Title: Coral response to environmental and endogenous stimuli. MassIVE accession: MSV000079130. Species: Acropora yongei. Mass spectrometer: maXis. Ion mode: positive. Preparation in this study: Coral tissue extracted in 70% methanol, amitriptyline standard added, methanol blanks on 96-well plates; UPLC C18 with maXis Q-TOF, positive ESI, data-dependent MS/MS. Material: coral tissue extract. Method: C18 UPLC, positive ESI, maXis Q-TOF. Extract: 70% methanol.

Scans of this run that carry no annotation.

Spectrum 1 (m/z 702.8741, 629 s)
107.972(71)  135.005(93)  158.964(125)  200.952(116)  226.954(1000)  227.949(77)  242.931(78)  243.941(69)  284.972(82)  291.055(125)  291.225(77)  294.940(446)  294.990(100)  310.919(93)  362.930(193)  363.934(115)  390.805(74)  430.909(194)  433.256(85)  449.068(94)  566.264(78)  591.332(85)

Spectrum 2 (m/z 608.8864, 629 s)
133.982(87)  135.009(121)  158.965(135)  200.954(1000)  221.973(92)  226.959(128)  227.955(112)  250.168(92)  265.965(137)  270.977(92)  321.147(87)  325.168(98)  334.045(124)  336.921(192)  420.946(94)  423.199(135)  426.871(126)  434.276(101)  454.865(108)  456.828(98)  466.831(112)  605.455(101)

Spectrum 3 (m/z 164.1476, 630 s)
105.056(65)  106.067(54)  107.066(48)  117.056(48)  118.066(43)  120.081(103)  120.101(68)  121.088(146)  122.093(46)  123.070(53)  132.083(67)  134.099(614)  135.106(1000)  136.107(166)  145.093(49)  146.105(68)  147.101(85)  148.113(216)  149.090(44)  149.121(342)  150.122(88)  164.144(227)

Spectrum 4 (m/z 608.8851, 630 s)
132.988(106)  135.004(178)  150.127(141)  158.962(217)  167.065(134)  200.953(1000)  221.123(109)  226.952(351)  240.173(113)  265.110(129)  265.959(111)  268.860(97)  268.915(109)  268.941(95)  270.974(291)  271.981(109)  290.886(132)  336.924(192)  552.366(104)  572.090(99)  606.421(127)  607.357(111)

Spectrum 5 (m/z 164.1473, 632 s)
94.063(56)  103.054(62)  105.058(66)  106.069(63)  119.075(97)  120.082(108)  121.089(60)  122.061(60)  122.102(46)  129.076(48)  132.073(44)  133.095(54)  134.098(913)  135.105(1000)  136.106(71)  137.108(59)  146.077(62)  146.097(50)  148.115(209)  149.121(371)  150.127(90)  164.146(147)

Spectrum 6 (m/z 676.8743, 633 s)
129.986(155)  135.007(194)  200.954(1000)  226.952(510)  242.929(158)  259.002(152)  265.961(429)  268.937(187)  270.979(274)  271.018(210)  333.271(161)  336.926(652)  352.895(252)  379.922(161)  404.918(342)  430.901(171)  431.250(155)  453.157(168)  514.896(165)  610.466(165)  674.384(216)  674.774(168)

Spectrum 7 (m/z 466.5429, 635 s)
124.008(661)  129.988(887)  135.005(903)  158.961(468)  183.055(807)  190.051(645)  197.982(645)  198.966(855)  200.958(613)  214.256(726)  225.944(807)  230.925(678)  237.004(726)  242.283(532)  259.111(1000)  267.862(726)  283.108(564)  345.853(807)  357.151(532)  406.300(678)  433.257(645)  464.243(855)

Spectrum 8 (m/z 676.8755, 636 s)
129.991(119)  137.013(105)  158.964(229)  200.954(1000)  201.956(206)  226.955(256)  260.960(103)  265.957(146)  268.959(128)  270.978(364)  312.128(112)  336.928(520)  337.002(101)  337.978(105)  402.937(119)  404.913(165)  406.940(137)  446.849(108)  449.955(151)  472.897(119)  570.483(112)  675.052(105)

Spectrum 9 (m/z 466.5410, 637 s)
129.993(60)  135.002(92)  158.967(119)  193.084(81)  197.979(102)  200.950(98)  224.137(81)  226.953(73)  242.293(90)  299.251(75)  337.214(85)  378.178(83)  386.189(83)  404.825(55)  420.314(77)  463.775(98)  464.259(66)  464.354(109)  466.537(1000)

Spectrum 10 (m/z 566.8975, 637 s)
129.988(69)  135.005(77)  158.967(453)  200.961(71)  216.923(53)  226.952(1000)  227.171(48)  227.955(116)  228.952(51)  229.008(68)  230.042(81)  252.880(48)  281.139(63)  283.269(68)  294.934(81)  314.922(83)  347.219(62)  362.935(70)  474.876(60)  532.340(67)  534.358(60)  556.828(58)

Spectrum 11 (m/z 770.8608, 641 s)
158.964(259)  184.082(117)  200.949(83)  216.926(141)  226.952(1000)  294.944(199)  315.904(94)  362.928(385)  364.941(117)  391.939(122)  419.188(105)  427.183(96)  430.908(391)  434.897(94)  452.782(103)  481.822(90)  498.932(124)  502.870(88)  503.336(96)  636.446(98)  768.675(90)  768.719(100)

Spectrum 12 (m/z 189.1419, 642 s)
106.066(45)  117.071(136)  118.066(155)  120.079(157)  130.070(213)  133.090(128)  134.098(1000)  135.108(160)  144.080(139)  145.093(139)  146.100(152)  148.113(272)  149.120(125)  150.121(179)  158.101(69)  159.088(131)  159.106(179)  160.111(173)  171.092(197)  175.116(96)  187.129(101)

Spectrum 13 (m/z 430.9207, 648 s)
90.978(130)  102.092(72)  150.132(96)  152.049(80)  158.965(1000)  159.023(67)  159.196(43)  159.975(65)  221.096(54)  226.952(425)  227.219(80)  239.097(98)  259.210(69)  294.945(78)  311.305(78)  387.135(56)  429.276(70)  429.335(96)  429.366(30)

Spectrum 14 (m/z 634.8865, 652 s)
129.986(55)  158.966(231)  196.969(61)  225.113(49)  226.953(1000)  228.957(48)  265.956(50)  286.012(47)  291.936(45)  294.938(71)  295.024(55)  295.931(57)  297.947(59)  321.161(51)  358.171(44)  362.930(130)  365.066(57)  428.214(52)  449.048(44)  492.842(48)  500.853(42)  514.850(58)

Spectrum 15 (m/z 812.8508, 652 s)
150.129(1000)  158.967(328)  200.948(337)  226.950(294)  265.965(184)  268.941(156)  270.985(228)  336.926(712)  362.930(159)  401.938(159)  403.953(209)  404.919(341)  406.954(191)  420.875(153)  447.893(162)  453.152(191)  465.208(197)  472.896(172)  472.945(213)  492.855(181)  542.913(241)  699.421(153)

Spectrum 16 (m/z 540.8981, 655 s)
129.986(100)  135.004(390)  181.089(123)  197.977(111)  200.953(1000)  201.958(135)  226.954(148)  227.952(125)  230.927(104)  239.960(97)  265.950(128)  270.974(102)  282.301(118)  297.065(155)  336.930(114)  362.913(139)  366.897(93)  368.893(84)  433.236(97)  466.225(93)  502.351(91)  539.278(125)

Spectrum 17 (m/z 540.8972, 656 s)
108.846(76)  134.024(88)  135.005(73)  158.036(74)  158.966(155)  200.952(1000)  202.984(76)  226.948(162)  239.134(84)  244.986(81)  266.979(96)  268.702(64)  268.947(76)  270.975(67)  271.037(99)  277.155(110)  310.933(71)  312.873(67)  370.185(66)  403.200(67)  473.268(81)  503.465(94)

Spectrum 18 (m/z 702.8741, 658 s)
106.955(73)  158.964(334)  226.180(57)  226.952(1000)  227.175(66)  228.963(63)  265.973(86)  294.942(216)  325.933(70)  360.887(72)  362.925(312)  363.929(126)  430.908(244)  431.932(56)  444.882(58)  556.082(63)  571.719(97)  608.844(59)  647.333(64)  652.895(72)  683.505(71)  700.469(64)

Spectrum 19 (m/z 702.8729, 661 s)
90.983(68)  135.003(50)  158.966(103)  158.991(48)  161.017(61)  226.953(1000)  227.057(52)  227.964(57)  228.960(52)  230.042(47)  270.978(48)  291.235(47)  294.940(205)  304.979(57)  361.863(50)  362.926(337)  378.929(55)  414.273(47)  430.923(62)  488.917(53)  502.221(52)  505.863(51)

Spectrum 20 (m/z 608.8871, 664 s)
135.006(149)  200.954(1000)  201.019(83)  226.950(103)  260.918(78)  267.973(74)  268.940(68)  270.977(112)  271.003(70)  271.047(109)  286.096(94)  294.939(68)  312.962(68)  325.104(78)  336.926(251)  338.937(75)  355.967(65)  378.933(74)  380.919(93)  430.923(72)  440.260(78)  607.386(75)

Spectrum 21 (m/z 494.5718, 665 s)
138.065(115)  154.979(134)  158.969(87)  202.994(87)  215.037(93)  216.932(93)  226.213(83)  226.965(102)  249.112(96)  268.971(96)  268.993(91)  270.314(115)  283.862(93)  293.164(108)  307.145(85)  334.864(100)  447.262(81)  491.261(119)  492.306(104)  492.320(81)  492.550(76)  494.565(1000)

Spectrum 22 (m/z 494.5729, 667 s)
90.977(44)  135.003(103)  158.970(80)  163.939(99)  197.075(50)  224.990(129)  226.943(87)  242.290(78)  251.092(85)  271.893(76)  289.160(69)  293.157(92)  310.323(74)  357.139(55)  425.249(110)  426.839(50)  440.272(48)  448.681(55)  455.200(32)  463.753(66)  492.042(48)  494.567(1000)

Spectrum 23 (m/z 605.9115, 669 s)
158.965(251)  200.952(678)  226.954(235)  265.960(273)  268.947(128)  269.950(131)  294.945(227)  310.933(137)  336.925(1000)  342.983(142)  362.929(208)  401.938(224)  402.945(153)  404.916(246)  405.912(169)  418.309(142)  430.935(131)  469.906(156)  469.941(128)  540.880(137)  557.880(153)  570.891(183)

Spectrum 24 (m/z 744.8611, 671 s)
150.129(160)  159.971(223)  164.014(245)  200.958(376)  216.924(198)  226.953(940)  265.965(326)  266.968(270)  270.976(404)  336.929(1000)  337.916(179)  404.916(442)  406.955(188)  441.126(169)  505.859(169)  562.889(188)  608.878(182)  626.836(176)  633.039(160)  676.611(169)  714.503(188)  742.606(163)

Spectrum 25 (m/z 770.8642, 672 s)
109.885(106)  158.965(216)  184.077(97)  200.953(108)  226.953(1000)  227.959(106)  232.904(100)  253.143(119)  265.970(87)  294.942(251)  336.929(121)  362.925(777)  363.934(87)  364.928(201)  364.971(104)  371.164(130)  430.915(602)  431.920(203)  462.196(97)  588.810(132)  636.826(84)  703.518(91)

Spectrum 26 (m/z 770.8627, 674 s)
150.127(109)  157.102(118)  158.963(193)  179.009(92)  200.958(103)  226.952(1000)  227.954(241)  270.976(99)  294.940(304)  295.945(105)  362.930(538)  363.929(136)  363.964(105)  402.423(94)  414.269(94)  430.914(236)  431.916(114)  447.902(92)  501.883(109)  523.808(120)  634.887(109)  732.726(92)

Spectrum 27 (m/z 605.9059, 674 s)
129.993(230)  147.119(182)  158.966(349)  163.003(170)  193.076(129)  197.976(462)  200.954(1000)  226.953(321)  235.136(182)  243.944(186)  264.942(135)  265.964(336)  270.982(141)  300.913(198)  355.937(170)  366.909(132)  378.918(145)  380.955(170)  425.891(135)  448.935(148)  580.778(135)  603.404(176)

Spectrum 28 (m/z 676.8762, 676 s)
129.987(113)  135.000(129)  140.140(118)  158.969(150)  200.955(1000)  226.951(658)  265.964(109)  270.946(113)  270.981(453)  287.205(99)  294.939(136)  323.159(150)  336.928(584)  338.931(113)  404.010(113)  404.912(291)  441.302(109)  472.898(115)  490.377(109)  562.895(129)  582.843(104)  610.497(129)

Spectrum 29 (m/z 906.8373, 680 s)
158.966(624)  200.951(180)  226.951(683)  227.951(147)  294.940(258)  362.925(624)  363.918(183)  427.847(144)  430.911(1000)  446.916(167)  479.241(196)  487.383(147)  498.908(664)  499.889(190)  566.891(255)  567.901(150)  634.864(304)  637.859(144)  680.814(154)  703.886(147)  750.762(173)  855.804(147)

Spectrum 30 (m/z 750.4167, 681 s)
120.992(135)  200.947(135)  226.949(374)  243.941(138)  270.980(291)  271.982(133)  343.979(125)  351.975(130)  395.098(125)  438.191(138)  447.918(120)  454.954(128)  488.900(123)  514.868(138)  549.946(118)  559.145(130)  699.000(163)  709.381(1000)  710.379(646)  711.376(642)  711.384(316)  712.380(281)

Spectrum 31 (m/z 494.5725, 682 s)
106.951(40)  122.100(45)  135.007(42)  150.127(43)  158.963(67)  165.050(39)  200.961(32)  222.909(49)  226.952(47)  242.287(32)  270.315(37)  271.316(34)  355.216(24)  357.146(39)  372.015(31)  381.293(27)  386.807(18)  488.760(34)  489.147(24)  492.529(22)  494.567(1000)

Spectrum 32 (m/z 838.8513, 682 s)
158.967(142)  159.968(115)  160.969(135)  175.035(123)  215.043(125)  226.953(1000)  228.960(111)  265.954(113)  294.939(209)  341.919(105)  362.928(860)  395.225(99)  412.837(125)  427.847(94)  430.915(651)  432.914(129)  435.941(111)  498.902(497)  566.906(226)  587.806(107)  702.875(99)  708.859(94)

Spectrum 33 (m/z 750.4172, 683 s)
158.963(123)  159.044(77)  200.955(125)  214.929(58)  216.924(60)  226.952(131)  265.960(65)  270.976(125)  352.890(71)  354.890(58)  373.260(65)  373.953(77)  409.165(58)  494.580(66)  665.999(56)  681.574(62)  682.795(60)  709.384(1000)  710.390(584)  711.383(357)  712.387(172)  713.396(91)

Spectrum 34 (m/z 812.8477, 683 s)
150.129(1000)  158.968(144)  200.953(121)  216.935(132)  227.958(128)  232.901(144)  242.919(128)  336.929(191)  431.924(139)  463.219(119)  472.901(164)  472.907(200)  473.906(186)  474.946(213)  537.891(144)  540.894(130)  542.925(253)  564.893(119)  605.906(170)  608.882(229)  676.870(220)  712.828(126)

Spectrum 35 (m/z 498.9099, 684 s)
52.972(74)  90.978(115)  121.021(85)  128.144(74)  150.938(74)  158.966(1000)  159.968(82)  161.020(71)  184.891(68)  223.063(86)  226.954(564)  227.956(124)  249.106(79)  276.928(57)  294.942(182)  319.193(91)  378.183(53)  464.466(82)  495.583(70)  496.339(56)  496.574(224)  497.387(94)

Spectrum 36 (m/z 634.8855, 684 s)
90.981(38)  158.966(197)  205.084(37)  226.954(1000)  227.959(89)  228.952(50)  265.179(50)  294.939(218)  304.205(50)  310.937(38)  329.168(36)  345.158(57)  359.192(46)  362.928(76)  363.934(36)  378.908(42)  434.887(39)  438.859(41)  529.485(37)  569.443(41)  575.409(44)  577.435(39)

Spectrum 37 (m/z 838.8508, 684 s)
158.968(229)  200.953(85)  226.954(774)  228.960(96)  294.937(482)  294.977(148)  307.152(83)  361.906(85)  362.876(110)  362.926(1000)  382.304(99)  404.918(119)  430.914(792)  431.912(87)  433.924(81)  491.033(92)  498.900(188)  499.901(90)  521.415(94)  566.888(144)  634.882(107)  835.591(99)

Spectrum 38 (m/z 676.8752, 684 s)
129.986(140)  135.004(112)  158.967(215)  179.073(89)  200.954(1000)  201.960(93)  218.922(101)  226.955(374)  242.923(103)  265.962(164)  270.978(302)  271.982(86)  280.089(96)  280.899(91)  294.942(122)  336.927(386)  362.940(82)  381.308(93)  394.308(86)  421.912(98)  447.894(112)  510.921(84)

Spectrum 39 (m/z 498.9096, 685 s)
90.980(127)  106.953(106)  108.055(49)  116.996(83)  158.966(1000)  159.966(57)  160.967(49)  162.940(73)  195.100(59)  197.076(67)  200.956(63)  209.079(52)  226.953(599)  239.991(84)  294.938(52)  310.931(67)  419.349(63)  437.281(75)  453.954(84)  495.568(49)  496.572(82)  496.845(63)

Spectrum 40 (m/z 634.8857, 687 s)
90.981(44)  109.102(56)  135.010(57)  140.077(44)  158.967(317)  164.927(51)  197.965(54)  199.134(42)  200.953(45)  201.950(48)  226.953(1000)  227.954(73)  228.948(46)  283.262(46)  294.939(149)  298.912(49)  321.133(43)  324.928(49)  325.212(45)  362.923(53)  425.234(49)  561.846(46)

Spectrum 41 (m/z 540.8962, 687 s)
123.046(109)  129.989(267)  135.003(715)  150.132(137)  158.961(183)  197.977(158)  200.953(1000)  202.986(145)  203.029(115)  203.102(109)  216.918(127)  221.118(153)  226.954(216)  230.928(112)  259.118(130)  261.880(125)  265.954(120)  270.983(127)  311.970(160)  314.104(137)  374.234(168)  416.842(104)

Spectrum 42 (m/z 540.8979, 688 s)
123.043(127)  129.995(127)  135.007(338)  137.006(109)  158.961(162)  200.953(1000)  201.958(107)  211.095(117)  213.110(129)  226.954(323)  232.097(147)  270.983(117)  277.935(157)  378.914(162)  412.126(147)  426.856(109)  448.871(114)  452.915(119)  500.337(122)  514.887(109)  520.102(132)  539.344(122)

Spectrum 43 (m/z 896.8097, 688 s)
143.003(169)  150.130(224)  151.132(224)  158.968(172)  226.951(1000)  276.947(192)  352.894(295)  355.903(182)  362.923(175)  378.901(188)  408.743(175)  417.931(166)  420.885(179)  421.913(175)  430.914(257)  498.902(292)  514.870(182)  516.356(166)  557.882(169)  628.361(179)  728.825(208)  864.789(172)

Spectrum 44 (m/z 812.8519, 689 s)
135.108(119)  150.130(1000)  226.952(243)  294.000(141)  336.926(345)  362.931(308)  404.914(386)  404.982(106)  406.942(184)  430.914(167)  449.926(106)  469.926(119)  472.911(456)  473.911(128)  474.949(115)  537.899(111)  540.901(158)  541.921(124)  548.813(124)  608.877(284)  622.960(128)  677.838(115)

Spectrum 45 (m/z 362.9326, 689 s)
90.980(851)  149.124(290)  158.966(1000)  159.963(182)  161.025(432)  162.049(351)  179.147(317)  203.000(230)  211.031(344)  226.951(554)  230.063(540)  232.060(263)  239.796(216)  240.062(365)  250.109(392)  268.305(169)  347.216(108)  357.135(196)  360.271(230)  361.201(182)  361.269(601)

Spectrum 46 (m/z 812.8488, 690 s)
135.102(73)  150.129(1000)  151.130(204)  158.964(65)  200.953(139)  226.950(146)  270.983(161)  294.937(78)  336.925(135)  402.945(54)  404.913(205)  406.948(61)  410.857(66)  416.959(72)  421.907(62)  423.187(82)  491.923(64)  513.965(56)  514.994(64)  540.891(100)  627.602(60)  676.574(58)

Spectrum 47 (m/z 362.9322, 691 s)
90.979(222)  133.079(189)  158.966(1000)  159.968(276)  173.052(148)  179.147(239)  195.069(230)  197.022(165)  226.132(103)  226.949(601)  229.020(160)  230.058(531)  232.057(218)  241.049(123)  308.233(119)  345.290(222)  346.212(132)  349.191(284)  361.225(156)

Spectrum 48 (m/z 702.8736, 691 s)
158.964(328)  226.953(1000)  227.956(186)  228.003(44)  228.147(49)  228.955(137)  294.943(301)  296.948(48)  298.975(61)  310.940(60)  326.889(66)  361.242(59)  362.928(281)  363.929(115)  379.235(61)  420.893(47)  430.916(115)  470.795(57)  479.293(55)  504.865(52)  566.885(46)  699.426(47)

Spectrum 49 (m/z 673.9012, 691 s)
150.129(153)  158.965(321)  160.071(187)  197.973(144)  200.953(1000)  218.921(153)  226.954(642)  249.197(147)  265.963(508)  270.981(128)  294.930(168)  336.928(587)  362.916(138)  366.904(162)  383.916(171)  436.181(138)  469.337(190)  474.868(153)  546.795(138)  554.295(159)  560.847(156)  584.894(144)

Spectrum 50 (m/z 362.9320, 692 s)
90.975(157)  158.965(1000)  159.119(55)  161.007(55)  176.986(169)  184.990(157)  199.991(172)  226.952(218)  230.055(172)  231.051(123)  232.069(123)  240.062(160)  241.071(172)  344.237(188)  361.239(80)

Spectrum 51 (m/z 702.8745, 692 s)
158.965(207)  226.952(1000)  227.956(143)  228.945(59)  265.955(70)  294.944(160)  295.939(66)  296.944(74)  309.069(57)  327.105(63)  362.932(185)  363.937(54)  368.011(58)  430.845(61)  434.886(55)  466.861(70)  498.904(87)  502.904(55)  533.241(54)  566.899(67)  572.866(54)  632.382(61)

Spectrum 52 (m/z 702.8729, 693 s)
158.964(115)  196.983(67)  216.926(68)  226.952(1000)  227.960(73)  229.074(51)  270.981(47)  293.945(58)  294.940(190)  295.958(47)  313.166(47)  357.146(47)  359.912(47)  362.927(244)  364.932(62)  375.948(56)  388.888(47)  430.911(155)  431.915(99)  501.196(58)  519.824(50)  556.889(81)

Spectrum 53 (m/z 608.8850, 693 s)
135.003(303)  158.964(175)  191.059(69)  200.907(91)  200.952(1000)  201.964(106)  203.065(69)  220.207(73)  226.951(233)  265.964(99)  266.964(73)  270.975(229)  336.928(240)  338.970(66)  378.917(114)  379.921(84)  446.904(80)  490.838(68)  491.111(73)  605.401(68)  605.509(68)  606.288(66)

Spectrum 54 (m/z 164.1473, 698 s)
91.054(49)  105.062(49)  106.062(54)  118.068(45)  119.069(47)  120.083(149)  121.084(42)  122.096(62)  131.078(54)  134.099(616)  135.106(1000)  135.133(49)  136.110(89)  146.100(45)  147.090(55)  147.111(45)  148.113(132)  149.085(45)  149.123(298)  150.122(90)  154.089(50)  164.144(108)

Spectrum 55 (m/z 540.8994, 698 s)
129.989(143)  135.002(177)  158.966(337)  163.082(121)  198.977(107)  200.952(1000)  203.065(118)  226.953(230)  235.099(110)  257.012(141)  266.965(157)  270.981(174)  271.976(118)  310.980(118)  409.138(115)  446.279(121)  470.323(110)  537.438(155)  538.414(118)  538.601(146)  539.333(132)  539.369(118)

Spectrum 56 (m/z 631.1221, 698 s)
135.001(109)  135.052(151)  148.983(103)  158.965(360)  163.077(114)  165.058(93)  200.964(103)  218.915(101)  226.954(1000)  236.132(114)  294.937(103)  301.017(81)  340.890(103)  357.137(107)  362.917(176)  375.163(85)  378.923(118)  394.253(76)  430.924(95)  495.015(85)  503.419(109)  627.968(132)

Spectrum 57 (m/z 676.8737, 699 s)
129.988(277)  136.013(140)  150.129(180)  158.969(258)  189.048(153)  197.976(183)  200.953(1000)  220.904(132)  226.951(747)  265.960(274)  268.958(137)  270.982(357)  317.906(142)  336.929(640)  342.880(142)  362.924(142)  378.925(164)  404.907(175)  434.890(153)  483.345(153)  526.877(142)  614.849(151)

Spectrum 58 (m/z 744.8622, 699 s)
132.985(174)  135.005(264)  200.953(752)  202.991(158)  226.954(424)  265.962(501)  268.941(190)  270.977(608)  294.935(209)  335.061(174)  336.926(1000)  404.917(286)  412.917(170)  472.902(209)  472.934(167)  473.897(212)  496.076(183)  556.884(161)  596.410(180)  662.126(158)  679.527(167)  742.646(183)

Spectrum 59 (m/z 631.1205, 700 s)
135.007(122)  150.136(149)  158.963(456)  200.967(146)  216.917(127)  226.952(1000)  230.930(122)  232.894(127)  270.978(273)  291.901(122)  294.943(304)  353.938(130)  361.023(166)  361.212(122)  373.879(141)  414.869(144)  418.956(213)  448.934(144)  563.365(188)  629.390(240)  629.473(127)  631.123(171)

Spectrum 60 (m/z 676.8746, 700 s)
129.985(137)  135.004(151)  158.969(267)  200.901(149)  200.952(1000)  225.928(156)  226.950(180)  265.961(127)  268.943(125)  268.962(115)  269.993(113)  270.978(327)  319.152(111)  336.930(745)  338.977(123)  376.851(130)  404.912(185)  464.868(127)  472.900(132)  474.967(142)  551.197(118)  551.332(151)

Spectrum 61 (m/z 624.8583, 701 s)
158.969(138)  159.038(179)  162.046(151)  200.953(275)  216.925(587)  218.919(171)  226.952(1000)  248.942(140)  249.121(169)  265.959(122)  270.978(140)  276.940(138)  294.949(120)  298.909(132)  336.926(184)  340.349(148)  342.935(146)  354.901(130)  409.285(164)  422.827(161)  597.703(148)  622.032(122)

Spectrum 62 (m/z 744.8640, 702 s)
133.054(183)  158.965(402)  200.954(418)  226.950(667)  237.114(160)  242.938(199)  265.961(203)  268.946(216)  270.975(601)  271.972(193)  336.928(1000)  336.973(157)  337.982(163)  356.872(173)  375.867(167)  385.190(170)  404.920(219)  540.370(157)  553.836(209)  587.839(190)  668.806(196)  722.894(180)

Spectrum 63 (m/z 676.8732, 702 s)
129.991(126)  135.004(249)  158.960(123)  200.953(1000)  201.955(215)  221.977(121)  226.905(139)  226.950(155)  265.963(256)  268.940(116)  270.978(347)  272.994(183)  310.916(105)  336.924(701)  372.000(126)  404.916(121)  430.899(107)  474.935(126)  520.992(110)  544.871(123)  606.435(116)  633.870(110)
